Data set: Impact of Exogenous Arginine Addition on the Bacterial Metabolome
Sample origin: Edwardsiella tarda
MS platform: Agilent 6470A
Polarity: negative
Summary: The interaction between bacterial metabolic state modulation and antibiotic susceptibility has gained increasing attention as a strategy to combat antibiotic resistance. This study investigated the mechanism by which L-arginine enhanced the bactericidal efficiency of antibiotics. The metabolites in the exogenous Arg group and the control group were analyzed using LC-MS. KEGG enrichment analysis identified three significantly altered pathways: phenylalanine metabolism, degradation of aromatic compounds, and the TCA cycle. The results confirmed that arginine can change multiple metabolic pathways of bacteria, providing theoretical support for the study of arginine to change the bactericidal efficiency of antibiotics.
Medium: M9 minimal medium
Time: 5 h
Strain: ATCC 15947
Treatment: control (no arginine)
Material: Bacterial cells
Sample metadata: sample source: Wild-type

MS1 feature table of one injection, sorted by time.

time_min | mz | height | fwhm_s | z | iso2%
1.29 | 458.8951 | 6.5e5 | 4 | - | -
1.29 | 353.9657 | 6.5e5 | 4 | - | -
1.30 | 255.8217 | 4.4e6 | 4 | - | -
1.30 | 257.8187 | 4.2e6 | 4 | - | -
1.30 | 265.8505 | 2.2e6 | 5 | - | -
1.30 | 272.0068 | 2.2e6 | 4 | - | -
1.30 | 275.8792 | 2.1e6 | 16 | - | -
1.30 | 302.9362 | 2.0e6 | 4 | - | -
1.30 | 219.8446 | 1.8e6 | 5 | - | -
1.30 | 303.9442 | 1.6e6 | 4 | - | -
1.30 | 267.8475 | 1.5e6 | 5 | - | -
1.30 | 126.8796 | 1.5e6 | 8 | - | -
1.30 | 259.8156 | 1.3e6 | 4 | - | -
1.30 | 221.8416 | 1.1e6 | 5 | - | -
1.30 | 128.8767 | 1.1e6 | 5 | - | -
1.30 | 171.0053 | 9.2e5 | 6 | - | -
1.30 | 305.9429 | 7.3e5 | 4 | - | -
1.30 | 304.9332 | 7.3e5 | 4 | - | -
1.30 | 152.9946 | 6.4e5 | 10 | - | -
1.30 | 182.8992 | 6.0e5 | 11 | - | -
1.30 | 132.0289 | 5.7e5 | 4 | - | -
1.31 | 201.8011 | 2.3e6 | 5 | - | -
1.31 | 164.8349 | 2.1e6 | 5 | - | -
1.31 | 179.8403 | 1.7e6 | 7 | - | -
1.31 | 229.8736 | 1.6e6 | 17 | - | -
1.31 | 118.9254 | 1.5e6 | 4 | - | -
1.31 | 124.8933 | 1.3e6 | 12 | - | -
1.31 | 193.8147 | 1.1e6 | 4 | - | -
1.31 | 181.8366 | 1.1e6 | 5 | - | -
1.31 | 251.8215 | 7.6e5 | 12 | - | -
1.31 | 277.8762 | 7.5e5 | 14 | - | -
1.31 | 136.8933 | 7.2e5 | 12 | - | -
1.31 | 174.8861 | 5.7e5 | 15 | - | -
1.32 | 245.0425 | 2.0e6 | 5 | - | -
1.32 | 342.8242 | 1.4e6 | 13 | - | -
1.32 | 299.8260 | 8.3e5 | 13 | - | -
1.32 | 221.9020 | 7.3e5 | 10 | - | -
1.32 | 228.0633 | 6.9e5 | 4 | - | -
1.32 | 376.1008 | 6.7e5 | 4 | - | -
1.32 | 198.8075 | 5.8e5 | 4 | - | -
1.33 | 215.0319 | 9.4e5 | 4 | - | -
1.33 | 224.8261 | 8.8e5 | 6 | - | -
1.34 | 125.8718 | 1.7e6 | 13 | - | -
1.34 | 225.0608 | 1.3e6 | 5 | - | -
1.34 | 177.8437 | 1.2e6 | 7 | - | -
1.34 | 127.8689 | 1.1e6 | 14 | - | -
1.34 | 222.8291 | 8.8e5 | 5 | - | -
1.34 | 124.8899 | 7.6e5 | 15 | - | -
1.34 | 323.9779 | 7.3e5 | 5 | - | -
1.34 | 277.9724 | 5.6e5 | 5 | - | -
1.35 | 157.8619 | 5.2e6 | 13 | - | -
1.35 | 159.8589 | 3.4e6 | 9 | - | -
1.35 | 122.8928 | 2.5e6 | 15 | - | -
1.35 | 187.8601 | 2.2e6 | 6 | - | -
1.35 | 203.8436 | 1.8e6 | 7 | - | -
1.35 | 189.8570 | 1.3e6 | 6 | - | -
1.35 | 129.9745 | 1.1e6 | 8 | - | -
1.35 | 211.8300 | 9.1e5 | 7 | - | -
1.35 | 159.8775 | 7.8e5 | 8 | - | -
1.35 | 161.8486 | 7.6e5 | 7 | - | -
1.35 | 163.8457 | 7.3e5 | 7 | - | -
1.36 | 252.9157 | 2.3e6 | 7 | - | -
1.36 | 232.8580 | 1.2e6 | 5 | - | -
1.36 | 242.8867 | 1.2e6 | 5 | - | -
1.36 | 197.8890 | 9.6e5 | 8 | - | -
1.36 | 214.8791 | 9.5e5 | 4 | - | -
1.36 | 243.8987 | 9.1e5 | 4 | - | -
1.36 | 234.8552 | 9.0e5 | 7 | - | -
1.36 | 191.9453 | 6.6e5 | 7 | - | -
1.37 | 146.9647 | 4.6e6 | 7 | - | -
1.37 | 224.9206 | 1.4e6 | 8 | - | -
1.37 | 116.9198 | 1.1e6 | 28 | - | -
1.37 | 116.9038 | 6.7e5 | 7 | - | -
1.39 | 224.8029 | 4.0e6 | 7 | - | -
1.39 | 226.8005 | 2.8e6 | 5 | - | -
1.40 | 126.9038 | 5.7e6 | 7 | - | -
1.40 | 283.9385 | 2.2e6 | 5 | - | -
1.40 | 284.9468 | 1.2e6 | 5 | - | -
1.40 | 253.0090 | 1.1e6 | 4 | - | -
1.40 | 196.8419 | 9.1e5 | 6 | - | -
1.40 | 198.8389 | 6.1e5 | 6 | - | -
1.40 | 228.7980 | 5.9e5 | 6 | - | -
1.41 | 215.9041 | 3.2e6 | 4 | - | -
1.41 | 235.9617 | 2.3e6 | 4 | - | -
1.41 | 213.0162 | 2.2e6 | 5 | - | -
1.41 | 217.9012 | 2.0e6 | 4 | - | -
1.41 | 189.9561 | 8.8e5 | 4 | - | -
1.41 | 380.8844 | 8.1e5 | 4 | - | -
1.41 | 225.9329 | 7.6e5 | 4 | - | -
1.47 | 203.9356 | 5.7e6 | 3 | - | -
1.47 | 142.9950 | 4.9e6 | 5 | - | -
1.47 | 174.9326 | 4.5e6 | 5 | - | -
1.47 | 336.8582 | 2.2e6 | 6 | - | -
1.47 | 173.0057 | 2.0e6 | 4 | - | -
1.47 | 209.9015 | 1.9e6 | 5 | - | -
1.47 | 215.9360 | 1.8e6 | 4 | - | -
1.47 | 204.9659 | 1.8e6 | 5 | - | -
1.47 | 269.9132 | 1.8e6 | 4 | - | -
1.47 | 157.9301 | 1.8e6 | 4 | - | -
1.47 | 164.9035 | 1.3e6 | 4 | - | -
